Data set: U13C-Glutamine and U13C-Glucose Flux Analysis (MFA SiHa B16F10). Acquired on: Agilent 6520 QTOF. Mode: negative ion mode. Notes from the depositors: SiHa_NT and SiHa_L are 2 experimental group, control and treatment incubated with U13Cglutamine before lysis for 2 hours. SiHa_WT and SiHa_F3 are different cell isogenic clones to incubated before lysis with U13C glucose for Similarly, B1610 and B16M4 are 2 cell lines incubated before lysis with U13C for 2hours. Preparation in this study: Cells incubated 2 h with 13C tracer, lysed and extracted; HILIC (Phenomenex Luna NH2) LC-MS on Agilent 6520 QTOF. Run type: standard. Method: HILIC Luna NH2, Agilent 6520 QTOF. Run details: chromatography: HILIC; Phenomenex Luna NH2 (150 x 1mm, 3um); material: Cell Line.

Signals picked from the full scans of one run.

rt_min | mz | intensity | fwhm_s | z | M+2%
25.43 | 295.890 | 2.2e3 | 34 | - | -
25.43 | 372.963 | 2.2e3 | 28 | - | -
25.43 | 313.988 | 1.3e3 | 14 | - | -
25.44 | 379.911 | 2.4e3 | 80 | - | -
25.44 | 450.940 | 1.6e3 | 75 | - | -
25.44 | 508.816 | 1.2e3 | 49 | - | -
25.44 | 942.718 | 1.1e3 | 150 | - | -
25.44 | 654.761 | 1.0e3 | 12 | - | -
25.46 | 516.820 | 1.8e3 | 9 | - | -
25.46 | 296.887 | 1.6e3 | 38 | - | -
25.51 | 254.908 | 2.0e3 | 5 | - | -
25.51 | 551.811 | 1.8e3 | 39 | - | -
25.51 | 276.925 | 1.4e3 | 12 | - | -
25.53 | 491.804 | 2.1e3 | 105 | - | -
25.53 | 168.965 | 1.4e3 | 24 | - | -
25.54 | 864.735 | 1.5e3 | 15 | - | -
25.54 | 705.991 | 1.4e3 | 121 | - | -
25.54 | 956.975 | 1.0e3 | 113 | - | -
25.54 | 438.962 | 1.0e3 | 6 | - | -
25.56 | 374.856 | 1.8e3 | 32 | - | -
25.56 | 543.853 | 1.3e3 | 66 | - | -
25.56 | 291.103 | 1.1e3 | 53 | - | -
25.56 | 438.889 | 1.1e3 | 7 | - | -
25.58 | 252.928 | 9.6e2 | 7 | - | -
25.59 | 313.989 | 1.2e3 | 15 | - | -
25.59 | 839.747 | 1.1e3 | 67 | - | -
25.59 | 641.786 | 1.1e3 | 103 | - | -
25.59 | 448.987 | 1.1e3 | 24 | - | -
25.59 | 138.983 | 1.0e3 | 66 | - | -
25.59 | 460.828 | 9.5e2 | 15 | - | -
25.61 | 392.858 | 1.2e3 | 15 | - | -
25.63 | 209.068 | 1.2e3 | 9 | - | -
25.64 | 285.097 | 2.2e3 | 9 | - | -
25.64 | 614.786 | 1.1e3 | 38 | - | -
25.66 | 332.888 | 1.8e3 | 123 | - | -
25.66 | 195.036 | 1.6e3 | 69 | - | -
25.66 | 350.918 | 1.3e3 | 13 | - | -
25.66 | 422.866 | 1.1e3 | 33 | - | -
25.68 | 362.904 | 1.4e3 | 16 | - | -
25.71 | 516.831 | 1.4e3 | 6 | - | -
25.73 | 664.781 | 1.1e3 | 66 | - | -
25.73 | 240.960 | 9.7e2 | 46 | - | -
25.74 | 254.910 | 1.9e3 | 20 | - | -
25.74 | 235.925 | 1.0e3 | 10 | - | -
25.76 | 373.867 | 1.6e3 | 54 | - | -
25.78 | 276.931 | 1.6e3 | 9 | - | -
25.78 | 276.977 | 1.3e3 | 51 | - | -
25.78 | 516.846 | 1.2e3 | 8 | - | -
25.78 | 614.783 | 1.1e3 | 9 | 1 | -
25.78 | 296.889 | 1.1e3 | 9 | - | -
25.78 | 503.837 | 1.1e3 | 72 | - | -
25.78 | 422.861 | 9.5e2 | 8 | - | -
25.79 | 256.962 | 1.2e3 | 11 | - | -
25.81 | 516.800 | 1.7e3 | 8 | - | -
25.83 | 116.964 | 1.3e3 | 71 | - | -
25.83 | 777.772 | 9.6e2 | 64 | - | -
25.84 | 761.768 | 2.1e3 | 77 | - | -
25.84 | 716.762 | 1.8e3 | 167 | - | -
25.84 | 138.982 | 1.0e3 | 22 | - | -
25.86 | 96.972 | 1.9e3 | 158 | - | -
25.86 | 702.801 | 1.2e3 | 77 | - | -
25.86 | 313.992 | 1.2e3 | 7 | - | -
25.86 | 417.874 | 1.1e3 | 49 | - | -
25.86 | 538.804 | 1.0e3 | 7 | - | -
25.89 | 296.886 | 1.4e3 | 6 | - | -
25.89 | 357.997 | 1.1e3 | 8 | - | -
25.89 | 271.097 | 1.1e3 | 18 | - | -
25.91 | 648.814 | 1.1e3 | 86 | - | -
25.91 | 538.945 | 1.1e3 | 46 | - | -
25.93 | 334.147 | 1.3e3 | 34 | - | -
25.93 | 358.882 | 1.2e3 | 74 | - | -
25.94 | 404.980 | 1.4e3 | 46 | - | -
25.94 | 598.822 | 1.2e3 | 29 | 1 | -
25.94 | 270.942 | 9.7e2 | 18 | - | -
25.96 | 294.985 | 1.6e3 | 24 | - | -
25.96 | 733.772 | 1.2e3 | 58 | - | -
25.96 | 313.905 | 1.1e3 | 10 | - | -
25.96 | 659.791 | 1.0e3 | 109 | - | -
25.98 | 192.074 | 1.3e3 | 11 | - | -
25.98 | 320.889 | 1.3e3 | 20 | - | -
25.98 | 422.995 | 1.2e3 | 9 | - | -
25.99 | 444.956 | 1.3e3 | 56 | - | -
25.99 | 538.810 | 1.2e3 | 11 | - | -
26.01 | 551.809 | 1.7e3 | 10 | - | -
26.01 | 340.981 | 9.7e2 | 22 | - | -
26.03 | 254.914 | 1.6e3 | 6 | - | -
26.03 | 742.759 | 1.5e3 | 198 | - | -
26.03 | 717.758 | 9.6e2 | 11 | - | -
26.06 | 265.004 | 1.5e3 | 40 | - | -
26.06 | 296.887 | 1.4e3 | 38 | - | -
26.06 | 314.985 | 1.2e3 | 38 | - | -
26.06 | 272.884 | 1.2e3 | 18 | - | -
26.08 | 516.802 | 2.0e3 | 14 | - | -
26.08 | 374.852 | 1.9e3 | 10 | - | -
26.08 | 313.989 | 1.2e3 | 15 | - | -
26.08 | 698.766 | 1.2e3 | 46 | - | -
26.08 | 198.955 | 1.2e3 | 54 | - | -
26.08 | 562.836 | 1.1e3 | 6 | - | -
26.11 | 320.886 | 1.3e3 | 14 | - | -
26.11 | 561.812 | 1.2e3 | 11 | - | -
26.11 | 494.939 | 1.0e3 | 76 | - | -
26.14 | 516.848 | 1.3e3 | 10 | - | -
26.14 | 837.748 | 1.2e3 | 183 | - | -
26.14 | 422.867 | 1.2e3 | 23 | - | -
26.16 | 514.948 | 2.1e3 | 184 | - | -
26.16 | 276.929 | 1.5e3 | 18 | - | -
26.16 | 839.744 | 1.2e3 | 48 | - | -
26.16 | 598.820 | 1.2e3 | 16 | - | -
26.18 | 512.788 | 9.6e2 | 35 | - | -
26.19 | 314.881 | 2.2e3 | 11 | - | -
26.19 | 417.869 | 1.3e3 | 5 | - | -
26.21 | 254.910 | 2.0e3 | 17 | - | -
26.21 | 630.793 | 1.8e3 | 106 | - | -
26.21 | 313.904 | 1.3e3 | 7 | - | -
26.21 | 562.841 | 1.1e3 | 11 | - | -
26.21 | 382.907 | 1.1e3 | 41 | - | -
26.23 | 672.754 | 1.4e3 | 72 | - | -
26.23 | 538.947 | 1.1e3 | 37 | - | -
26.24 | 195.035 | 1.8e3 | 37 | - | -
26.24 | 294.983 | 1.7e3 | 11 | - | -
26.24 | 168.965 | 1.3e3 | 8 | - | -
26.24 | 192.070 | 1.1e3 | 30 | - | -
26.26 | 374.854 | 1.7e3 | 13 | - | -
26.26 | 598.825 | 1.2e3 | 17 | - | -
26.26 | 690.763 | 1.0e3 | 16 | - | -
26.28 | 400.864 | 1.9e3 | 110 | - | -
26.28 | 582.813 | 1.0e3 | 84 | - | -
26.28 | 438.968 | 9.8e2 | 45 | - | -
26.29 | 372.964 | 2.3e3 | 65 | - | -
26.29 | 272.886 | 1.5e3 | 14 | - | -
26.29 | 391.966 | 1.0e3 | 138 | - | -
26.31 | 138.979 | 9.9e2 | 13 | - | -
26.31 | 840.749 | 9.8e2 | 13 | 1 | -
26.33 | 437.974 | 1.0e3 | 57 | - | -
26.34 | 319.890 | 2.3e3 | 75 | - | -
26.34 | 699.799 | 2.2e3 | 45 | - | -
26.34 | 317.894 | 2.0e3 | 60 | - | -
26.34 | 373.865 | 1.4e3 | 15 | - | -
26.34 | 209.072 | 1.1e3 | 15 | - | -
26.36 | 235.924 | 1.2e3 | 47 | - | -
26.36 | 983.001 | 9.8e2 | 51 | - | -
26.38 | 450.940 | 1.7e3 | 71 | - | -
26.38 | 392.853 | 1.4e3 | 39 | - | -
26.39 | 254.912 | 2.1e3 | 8 | - | -
26.39 | 597.824 | 1.9e3 | 236 | - | -
26.39 | 294.988 | 1.5e3 | 12 | - | -
26.39 | 176.944 | 1.2e3 | 31 | - | -
26.39 | 598.818 | 1.1e3 | 18 | - | -
26.39 | 314.984 | 1.0e3 | 23 | - | -
26.39 | 673.776 | 9.8e2 | 10 | - | -
26.41 | 374.859 | 1.7e3 | 34 | - | -
26.41 | 355.862 | 1.0e3 | 9 | - | -
26.41 | 316.933 | 9.6e2 | 6 | - | -
26.44 | 432.933 | 1.5e3 | 22 | - | -
26.44 | 355.858 | 1.4e3 | 91 | - | -
26.44 | 562.834 | 1.1e3 | 17 | - | -
26.46 | 674.798 | 1.6e3 | 68 | - | -
26.46 | 417.870 | 1.2e3 | 13 | - | -
26.46 | 350.917 | 1.2e3 | 59 | - | -
26.46 | 839.745 | 1.1e3 | 21 | - | -
26.48 | 595.799 | 2.5e3 | 39 | - | -
26.48 | 614.786 | 1.3e3 | 74 | - | -
26.48 | 882.749 | 1.2e3 | 134 | - | -
26.49 | 175.959 | 1.6e3 | 90 | - | -
26.51 | 265.006 | 1.5e3 | 30 | - | -
26.51 | 320.892 | 1.2e3 | 9 | - | -
26.51 | 433.834 | 1.0e3 | 26 | - | -
26.53 | 313.901 | 1.5e3 | 72 | - | -
26.53 | 413.054 | 1.3e3 | 35 | - | -
26.54 | 516.802 | 2.1e3 | 7 | - | -
26.54 | 838.746 | 1.7e3 | 235 | - | -
26.54 | 313.990 | 1.4e3 | 36 | - | -
26.54 | 698.766 | 1.2e3 | 18 | - | -
26.54 | 272.888 | 1.2e3 | 12 | - | -
26.54 | 392.851 | 1.1e3 | 21 | - | -
26.56 | 264.010 | 2.4e3 | 75 | - | -
26.58 | 735.771 | 1.4e3 | 163 | - | -
26.58 | 271.093 | 1.4e3 | 19 | - | -
26.58 | 508.814 | 1.3e3 | 107 | - | -
26.58 | 654.758 | 1.0e3 | 19 | - | -
26.58 | 555.818 | 1.0e3 | 50 | - | -
26.59 | 332.887 | 1.3e3 | 34 | - | -
26.59 | 561.823 | 1.3e3 | 18 | - | -
26.59 | 355.991 | 1.1e3 | 9 | - | -
26.61 | 314.884 | 2.0e3 | 51 | - | -
26.61 | 340.898 | 1.4e3 | 31 | - | -
26.61 | 812.749 | 1.4e3 | 113 | - | -
26.61 | 448.990 | 1.4e3 | 40 | - | -
26.61 | 198.957 | 1.2e3 | 19 | - | -
26.61 | 576.824 | 1.0e3 | 48 | - | -
26.61 | 727.793 | 9.7e2 | 132 | - | -
26.63 | 674.788 | 1.3e3 | 20 | - | -
26.63 | 422.992 | 1.2e3 | 100 | - | -
26.63 | 240.958 | 1.1e3 | 16 | - | -
26.64 | 734.771 | 2.5e3 | 157 | - | -
26.64 | 640.784 | 2.4e3 | 189 | - | -
26.64 | 265.005 | 1.4e3 | 34 | - | -
26.64 | 358.001 | 1.2e3 | 37 | - | -
26.64 | 417.874 | 1.1e3 | 19 | - | -
26.66 | 658.793 | 2.3e3 | 247 | - | -
26.66 | 516.815 | 2.0e3 | 17 | - | -
26.66 | 708.778 | 1.5e3 | 89 | - | -
26.66 | 561.813 | 1.3e3 | 12 | - | -
26.68 | 404.983 | 1.6e3 | 57 | - | -
26.68 | 332.890 | 1.3e3 | 6 | - | -
26.68 | 593.780 | 1.3e3 | 142 | - | -
26.68 | 392.857 | 1.2e3 | 20 | - | -
26.68 | 291.106 | 1.1e3 | 14 | - | -
26.69 | 463.258 | 1.0e3 | 10 | - | -
26.71 | 613.788 | 1.8e3 | 98 | - | -
26.71 | 320.889 | 1.3e3 | 42 | - | -
26.71 | 598.815 | 1.2e3 | 9 | - | -
26.71 | 448.988 | 1.2e3 | 25 | - | -
26.71 | 215.915 | 1.1e3 | 52 | - | -
26.71 | 690.764 | 1.1e3 | 21 | - | -
26.71 | 311.063 | 1.0e3 | 9 | - | -
26.71 | 494.932 | 9.5e2 | 10 | - | -
26.73 | 551.809 | 2.0e3 | 33 | - | -
26.73 | 177.042 | 1.7e3 | 14 | - | -
26.73 | 195.035 | 1.6e3 | 16 | - | -
26.73 | 473.287 | 1.2e3 | 12 | - | -
26.73 | 555.814 | 1.0e3 | 9 | - | -
26.74 | 168.969 | 1.5e3 | 27 | - | -
26.76 | 372.955 | 2.1e3 | 25 | - | -
26.76 | 373.870 | 1.8e3 | 48 | - | -
26.76 | 733.773 | 1.2e3 | 18 | - | -
26.76 | 256.879 | 1.0e3 | 21 | - | -
26.76 | 521.293 | 9.8e2 | 14 | - | -
26.76 | 377.065 | 9.6e2 | 15 | - | -
26.78 | 194.932 | 2.4e3 | 11 | - | -
26.78 | 669.355 | 1.1e3 | 6 | - | -
26.78 | 459.299 | 1.1e3 | 6 | - | -
26.79 | 595.785 | 2.2e3 | 15 | - | -
26.79 | 402.196 | 1.9e3 | 13 | - | -
26.79 | 431.228 | 1.2e3 | 9 | - | -
26.79 | 377.188 | 1.2e3 | 23 | - | -
26.86 | 699.378 | 1.6e3 | 6 | - | -
26.86 | 626.331 | 1.4e3 | 9 | - | -
26.86 | 518.312 | 1.0e3 | 8 | - | -
26.88 | 741.388 | 1.0e3 | 23 | - | -
26.88 | 639.792 | 9.9e2 | 6 | - | -
26.88 | 209.069 | 9.5e2 | 7 | - | -
26.89 | 682.360 | 1.5e3 | 15 | - | -
26.89 | 474.286 | 1.3e3 | 9 | - | -
26.89 | 626.340 | 1.1e3 | 28 | - | -
26.89 | 702.365 | 1.1e3 | 7 | - | -
26.89 | 677.367 | 1.1e3 | 20 | - | -
26.91 | 259.923 | 2.4e3 | 20 | - | -
26.91 | 177.044 | 2.0e3 | 57 | - | -
26.91 | 256.964 | 1.6e3 | 50 | - | -
26.91 | 743.379 | 1.2e3 | 11 | - | -
26.91 | 434.255 | 1.0e3 | 5 | - | -
26.91 | 502.291 | 1.0e3 | 10 | - | -
26.91 | 316.929 | 1.0e3 | 29 | - | -
26.91 | 652.353 | 9.8e2 | 23 | - | -
26.93 | 461.286 | 1.9e3 | 8 | - | -
26.93 | 658.357 | 1.5e3 | 20 | - | -
26.93 | 700.375 | 1.4e3 | 17 | - | -
26.93 | 687.367 | 1.3e3 | 21 | - | -
26.93 | 431.235 | 1.3e3 | 6 | - | -
26.93 | 157.126 | 1.2e3 | 21 | - | -
26.93 | 494.139 | 1.2e3 | 14 | - | -
26.93 | 403.204 | 1.1e3 | 20 | - | -
26.93 | 590.342 | 1.1e3 | 30 | - | -
26.93 | 672.353 | 1.1e3 | 22 | - | -
26.93 | 686.360 | 1.1e3 | 16 | - | -
26.93 | 636.339 | 1.1e3 | 9 | - | -
26.93 | 488.279 | 1.0e3 | 7 | - | -
26.93 | 670.355 | 9.8e2 | 13 | - | -
26.94 | 628.748 | 1.7e3 | 111 | - | -
26.94 | 669.369 | 1.7e3 | 8 | - | -
26.94 | 446.261 | 1.5e3 | 17 | - | -
26.94 | 296.889 | 1.4e3 | 19 | - | -
26.94 | 592.328 | 1.3e3 | 28 | - | -
26.94 | 409.203 | 1.2e3 | 43 | - | -
26.94 | 635.369 | 1.2e3 | 21 | - | -
26.94 | 417.263 | 1.2e3 | 24 | - | -
26.94 | 709.375 | 1.1e3 | 14 | - | -
26.94 | 494.145 | 1.1e3 | 19 | - | -
26.94 | 693.382 | 1.1e3 | 29 | - | -
26.94 | 509.300 | 1.0e3 | 7 | - | -
26.94 | 521.304 | 9.7e2 | 8 | - | -
26.94 | 767.379 | 9.6e2 | 9 | - | -
26.94 | 660.352 | 9.5e2 | 8 | - | -
26.96 | 276.884 | 2.1e3 | 19 | - | -
26.96 | 329.235 | 1.8e3 | 30 | - | -
26.96 | 671.363 | 1.4e3 | 37 | - | -
26.96 | 268.160 | 1.4e3 | 16 | - | -
26.96 | 649.360 | 1.3e3 | 19 | - | -
26.96 | 725.405 | 1.2e3 | 8 | - | -
26.96 | 511.298 | 1.2e3 | 33 | - | -
26.96 | 713.373 | 1.2e3 | 14 | - | -
26.96 | 462.268 | 1.1e3 | 8 | - | -
26.96 | 517.308 | 1.1e3 | 12 | - | -
26.96 | 230.990 | 1.1e3 | 9 | - | -
26.96 | 393.156 | 1.0e3 | 16 | - | -
26.96 | 622.349 | 1.0e3 | 18 | - | -
26.96 | 728.374 | 9.5e2 | 19 | - | -
26.98 | 475.300 | 2.5e3 | 16 | - | -
26.98 | 564.331 | 1.4e3 | 29 | - | -
26.98 | 656.348 | 1.4e3 | 40 | - | -
26.98 | 661.358 | 1.3e3 | 15 | - | -
26.98 | 625.348 | 1.3e3 | 11 | - | -
26.98 | 637.362 | 1.3e3 | 11 | - | -
26.98 | 716.376 | 1.3e3 | 25 | - | -
26.98 | 313.904 | 1.2e3 | 8 | - | -
26.98 | 757.388 | 1.2e3 | 10 | - | -
26.98 | 725.394 | 1.2e3 | 22 | - | -
26.98 | 254.907 | 1.2e3 | 13 | - | -
26.98 | 639.349 | 1.1e3 | 9 | - | -
26.98 | 466.276 | 1.1e3 | 7 | - | -
26.98 | 698.351 | 1.1e3 | 7 | - | -
26.98 | 703.378 | 1.0e3 | 12 | - | -
26.98 | 726.390 | 1.0e3 | 7 | - | -
26.98 | 591.340 | 1.0e3 | 17 | - | -
26.98 | 523.292 | 9.6e2 | 15 | - | -
26.99 | 659.365 | 1.7e3 | 24 | - | -
26.99 | 657.358 | 1.7e3 | 37 | - | -
26.99 | 685.372 | 1.6e3 | 21 | - | -
26.99 | 731.386 | 1.3e3 | 25 | - | -
26.99 | 727.384 | 1.3e3 | 10 | - | -
26.99 | 608.360 | 1.3e3 | 6 | - | -
26.99 | 535.308 | 1.3e3 | 15 | - | -
26.99 | 684.365 | 1.2e3 | 16 | - | -
26.99 | 551.315 | 1.2e3 | 9 | - | -
26.99 | 641.341 | 1.0e3 | 5 | - | -
26.99 | 663.376 | 1.0e3 | 8 | - | -
26.99 | 695.365 | 1.0e3 | 12 | - | -
26.99 | 783.419 | 1.0e3 | 10 | - | -
26.99 | 566.326 | 9.8e2 | 17 | - | -
26.99 | 627.315 | 9.6e2 | 15 | - | -
27.01 | 291.058 | 2.2e3 | 6 | - | -
27.01 | 683.359 | 1.4e3 | 20 | - | -
27.01 | 591.342 | 1.3e3 | 32 | - | -
27.01 | 817.438 | 1.3e3 | 31 | - | -
27.01 | 793.407 | 1.2e3 | 10 | - | -
27.01 | 642.338 | 1.1e3 | 28 | - | -
27.01 | 631.343 | 1.1e3 | 16 | - | -
27.01 | 255.238 | 1.1e3 | 7 | - | -
27.01 | 633.361 | 1.1e3 | 18 | - | -
27.01 | 761.386 | 1.0e3 | 12 | - | -
27.01 | 803.409 | 1.0e3 | 8 | - | -
27.01 | 565.324 | 1.0e3 | 19 | - | -
27.01 | 714.372 | 9.9e2 | 17 | - | -
27.01 | 720.350 | 9.8e2 | 6 | - | -
27.03 | 701.378 | 2.0e3 | 17 | - | -
27.03 | 715.382 | 1.7e3 | 45 | - | -
27.03 | 463.269 | 1.6e3 | 24 | - | -
27.03 | 311.224 | 1.2e3 | 19 | - | -
27.03 | 574.313 | 1.2e3 | 22 | - | -
27.03 | 749.378 | 1.2e3 | 28 | - | -
27.03 | 733.375 | 1.1e3 | 13 | - | -
27.03 | 956.975 | 1.1e3 | 64 | - | -
27.03 | 739.391 | 1.1e3 | 8 | - | -
27.03 | 777.386 | 1.1e3 | 15 | - | -
27.03 | 745.389 | 1.0e3 | 20 | - | -
27.03 | 592.335 | 9.7e2 | 36 | - | -
27.03 | 705.367 | 9.6e2 | 18 | - | -
27.03 | 628.322 | 9.6e2 | 9 | - | -
27.03 | 743.394 | 9.6e2 | 9 | - | -
27.04 | 651.363 | 1.4e3 | 13 | - | -
27.04 | 785.408 | 1.1e3 | 31 | - | -
27.04 | 721.371 | 1.1e3 | 13 | - | -
27.04 | 667.374 | 1.1e3 | 25 | - | -
27.04 | 495.296 | 1.1e3 | 11 | - | -
27.04 | 581.348 | 1.1e3 | 7 | - | -
27.04 | 209.073 | 1.0e3 | 13 | - | -
27.04 | 747.396 | 9.8e2 | 11 | - | -
27.06 | 659.358 | 1.9e3 | 19 | - | -
27.06 | 476.297 | 1.5e3 | 62 | - | -
27.06 | 417.270 | 1.5e3 | 9 | - | -
27.06 | 474.292 | 1.4e3 | 29 | - | -
27.06 | 446.268 | 1.4e3 | 10 | - | -
27.06 | 791.410 | 1.2e3 | 49 | - | -
27.06 | 909.461 | 1.1e3 | 6 | - | -
27.06 | 551.326 | 1.0e3 | 23 | - | -
27.08 | 669.373 | 1.6e3 | 17 | - | -
27.08 | 763.385 | 1.2e3 | 16 | - | -
27.08 | 171.143 | 1.2e3 | 24 | - | -
27.08 | 713.382 | 1.2e3 | 17 | - | -
27.08 | 767.402 | 1.1e3 | 9 | - | -
27.08 | 450.935 | 1.1e3 | 12 | - | -
27.08 | 755.429 | 1.1e3 | 22 | - | -
27.08 | 674.356 | 1.1e3 | 17 | - | -
27.08 | 655.357 | 1.0e3 | 9 | - | -
27.08 | 835.411 | 1.0e3 | 7 | - | -
27.08 | 749.359 | 9.6e2 | 9 | - | -
27.09 | 645.360 | 1.9e3 | 40 | - | -
27.09 | 717.382 | 1.4e3 | 24 | - | -
27.09 | 673.367 | 1.4e3 | 45 | - | -
27.09 | 633.368 | 1.2e3 | 6 | - | -
27.09 | 656.358 | 1.2e3 | 16 | - | -
27.09 | 689.374 | 1.2e3 | 28 | - | -
27.09 | 820.414 | 1.1e3 | 9 | - | -
27.09 | 503.287 | 1.0e3 | 12 | - | -
27.09 | 883.432 | 1.0e3 | 8 | - | -
27.09 | 505.294 | 1.0e3 | 12 | - | -
27.09 | 354.958 | 1.0e3 | 11 | - | -
27.11 | 236.180 | 2.4e3 | 15 | - | -
27.11 | 643.366 | 2.2e3 | 60 | - | -
